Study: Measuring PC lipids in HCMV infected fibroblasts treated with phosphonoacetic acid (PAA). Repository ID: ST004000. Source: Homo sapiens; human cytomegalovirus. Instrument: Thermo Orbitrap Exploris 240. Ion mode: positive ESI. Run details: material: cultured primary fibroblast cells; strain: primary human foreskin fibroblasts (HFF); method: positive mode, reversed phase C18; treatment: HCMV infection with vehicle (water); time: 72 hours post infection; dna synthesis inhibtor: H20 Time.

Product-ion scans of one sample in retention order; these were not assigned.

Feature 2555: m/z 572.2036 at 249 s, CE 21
m/z, Int.
61.984, 79
62.172, 80
62.299, 89
74.779, 97
168.424, 98
426.345, 100
487.273, 78

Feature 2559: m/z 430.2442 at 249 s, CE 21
m/z, Int.
65.003, 53
70.051, 48
84.988, 51
98.984, 45
158.964, 80
172.946, 51
184.783, 50
212.112, 54
222.145, 44
355.310, 53
360.030, 100
408.403, 54
424.306, 57

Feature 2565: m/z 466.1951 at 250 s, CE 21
m/z, Int.
65.011, 13
74.096, 19
78.040, 15
200.868, 14
203.086, 100
214.983, 14
217.103, 14
228.021, 16
406.704, 15
444.079, 18

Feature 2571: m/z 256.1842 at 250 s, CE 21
m/z, Int.
88.076, 6
194.009, 12
256.184, 100

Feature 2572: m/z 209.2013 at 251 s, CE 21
m/z, Int.
72.055, 1
74.876, 1
79.961, 1
88.903, 1
149.023, 3
191.180, 3
203.085, 8
209.201, 100

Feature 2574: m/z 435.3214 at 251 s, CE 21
m/z, Int.
164.109, 93
165.880, 96
261.763, 84
308.981, 100

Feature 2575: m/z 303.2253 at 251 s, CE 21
m/z, Int.
59.035, 44
59.082, 37
102.128, 100
115.988, 39
151.080, 40
153.954, 36
274.258, 33
285.298, 45

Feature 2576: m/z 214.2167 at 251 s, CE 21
m/z, Int.
55.977, 5
136.098, 6
141.001, 23
154.159, 28
158.027, 36
160.974, 7
214.217, 100

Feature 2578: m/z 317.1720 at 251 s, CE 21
m/z, Int.
54.988, 26
88.028, 27
102.128, 100
130.932, 28
297.847, 27
299.162, 49
307.873, 31
317.173, 96

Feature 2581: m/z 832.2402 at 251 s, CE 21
m/z, Int.
122.107, 5
128.115, 5
158.030, 5
221.084, 10
239.095, 9
281.051, 8
299.062, 14
355.070, 45
359.029, 5
377.167, 6
415.035, 7
803.324, 5
832.240, 100

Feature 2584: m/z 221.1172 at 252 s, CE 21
m/z, Int.
90.977, 10
130.827, 4
151.112, 4
221.117, 100

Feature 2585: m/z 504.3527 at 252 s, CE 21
m/z, Int.
60.948, 23
75.065, 22
102.128, 100
235.956, 24
236.752, 22
285.703, 24
310.947, 25
363.281, 55
504.352, 30

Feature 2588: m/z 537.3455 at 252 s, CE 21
m/z, Int.
184.073, 100
203.085, 61
398.369, 12
530.665, 12
537.344, 59

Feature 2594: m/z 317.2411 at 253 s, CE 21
m/z, Int.
102.128, 53
203.085, 100
258.303, 22

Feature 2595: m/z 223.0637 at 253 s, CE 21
m/z, Int.
149.023, 4
202.897, 4
207.033, 8
223.064, 100

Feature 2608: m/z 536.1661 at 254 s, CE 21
m/z, Int.
60.891, 34
132.094, 34
161.925, 37
299.062, 72
299.679, 30
479.930, 34
536.163, 100

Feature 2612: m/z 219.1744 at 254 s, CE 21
m/z, Int.
50.940, 3
54.082, 3
60.959, 3
81.081, 3
102.008, 3
203.085, 3
219.174, 100

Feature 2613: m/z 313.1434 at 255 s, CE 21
m/z, Int.
83.086, 16
91.054, 31
126.920, 17
202.066, 25
266.303, 18
274.730, 16
281.052, 51
299.062, 100

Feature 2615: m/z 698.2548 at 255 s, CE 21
m/z, Int.
97.012, 26
108.963, 26
131.841, 24
203.081, 34
217.181, 25
221.085, 73
225.044, 47
239.095, 35
295.103, 70
350.997, 26
369.123, 31
373.377, 28
562.228, 45
618.223, 30
681.582, 26
698.255, 100

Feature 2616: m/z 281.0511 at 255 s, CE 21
m/z, Int.
73.001, 10
111.116, 10
226.168, 13
281.051, 100

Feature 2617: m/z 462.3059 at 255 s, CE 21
m/z, Int.
60.081, 100
104.878, 39
127.030, 37
203.086, 36
209.189, 30
232.938, 32
420.405, 32
453.431, 35

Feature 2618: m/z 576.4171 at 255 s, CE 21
m/z, Int.
102.128, 100
313.767, 24
449.867, 29
576.415, 66

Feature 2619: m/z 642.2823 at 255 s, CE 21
m/z, Int.
74.717, 81
81.006, 80
84.224, 90
86.518, 73
95.049, 82
137.463, 77
140.647, 100
198.581, 84
412.000, 83

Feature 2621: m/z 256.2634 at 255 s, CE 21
m/z, Int.
194.009, 1
256.263, 100

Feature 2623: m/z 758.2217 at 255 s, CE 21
m/z, Int.
105.912, 2
125.899, 2
149.045, 6
171.806, 2
184.073, 2
221.085, 7
225.043, 4
239.095, 9
239.987, 2
265.019, 2
281.050, 17
299.061, 27
334.285, 2
341.018, 6
355.069, 13
359.029, 8
415.037, 12
429.088, 9
503.108, 12
638.996, 2
678.731, 2
758.221, 100

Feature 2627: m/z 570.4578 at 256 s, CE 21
m/z, Int.
125.855, 13
184.073, 100
317.702, 14
371.229, 15
570.458, 44

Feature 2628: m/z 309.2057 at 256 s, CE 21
m/z, Int.
55.943, 24
76.914, 25
85.029, 29
92.962, 26
221.117, 31
245.118, 23
309.205, 100

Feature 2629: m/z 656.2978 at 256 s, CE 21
m/z, Int.
107.001, 18
203.085, 100
546.781, 19

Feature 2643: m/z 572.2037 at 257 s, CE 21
m/z, Int.
183.008, 15
184.073, 100
202.090, 24
427.237, 14

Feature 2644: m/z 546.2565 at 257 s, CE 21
m/z, Int.
167.979, 5
184.073, 5
185.076, 3
207.998, 5
369.019, 3
399.110, 3
485.201, 4
503.217, 3
546.256, 100

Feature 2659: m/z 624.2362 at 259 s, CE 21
m/z, Int.
68.027, 40
85.079, 34
114.137, 38
219.032, 34
221.085, 47
226.144, 39
229.854, 33
231.761, 31
239.096, 43
251.139, 38
330.972, 36
435.835, 33
624.236, 100

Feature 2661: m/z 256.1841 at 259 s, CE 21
m/z, Int.
194.009, 13
256.184, 100

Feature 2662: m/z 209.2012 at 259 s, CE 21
m/z, Int.
149.024, 3
149.132, 1
153.055, 1
209.201, 100

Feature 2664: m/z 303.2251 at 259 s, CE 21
m/z, Int.
90.079, 22
102.127, 100
144.950, 26
179.834, 23

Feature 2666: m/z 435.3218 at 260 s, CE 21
m/z, Int.
61.787, 81
94.472, 100
98.985, 88
104.157, 87
104.410, 79
122.639, 96
162.787, 87
167.932, 96
203.267, 90
210.641, 85
265.819, 93

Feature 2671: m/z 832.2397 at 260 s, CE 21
m/z, Int.
149.045, 7
167.055, 6
180.900, 5
221.085, 12
239.095, 14
281.052, 6
285.011, 6
299.062, 16
355.070, 54
359.030, 10
415.037, 8
470.968, 5
475.168, 5
484.714, 5
533.023, 5
550.893, 5
666.729, 5
689.724, 5
715.271, 6
744.010, 7
823.732, 5
832.241, 100

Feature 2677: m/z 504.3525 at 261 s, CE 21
m/z, Int.
67.039, 19
68.954, 21
102.128, 60
146.936, 18
261.760, 18
363.285, 100
471.500, 20

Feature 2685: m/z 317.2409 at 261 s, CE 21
m/z, Int.
69.965, 19
76.878, 18
79.028, 19
85.954, 17
102.128, 76
125.831, 16
128.904, 18
203.086, 100
299.162, 33

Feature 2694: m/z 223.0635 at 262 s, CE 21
m/z, Int.
75.070, 5
95.085, 5
126.100, 6
149.023, 12
178.919, 5
179.173, 5
207.032, 9
223.064, 100

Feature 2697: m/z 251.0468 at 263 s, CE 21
m/z, Int.
98.984, 9
136.824, 5
251.047, 100
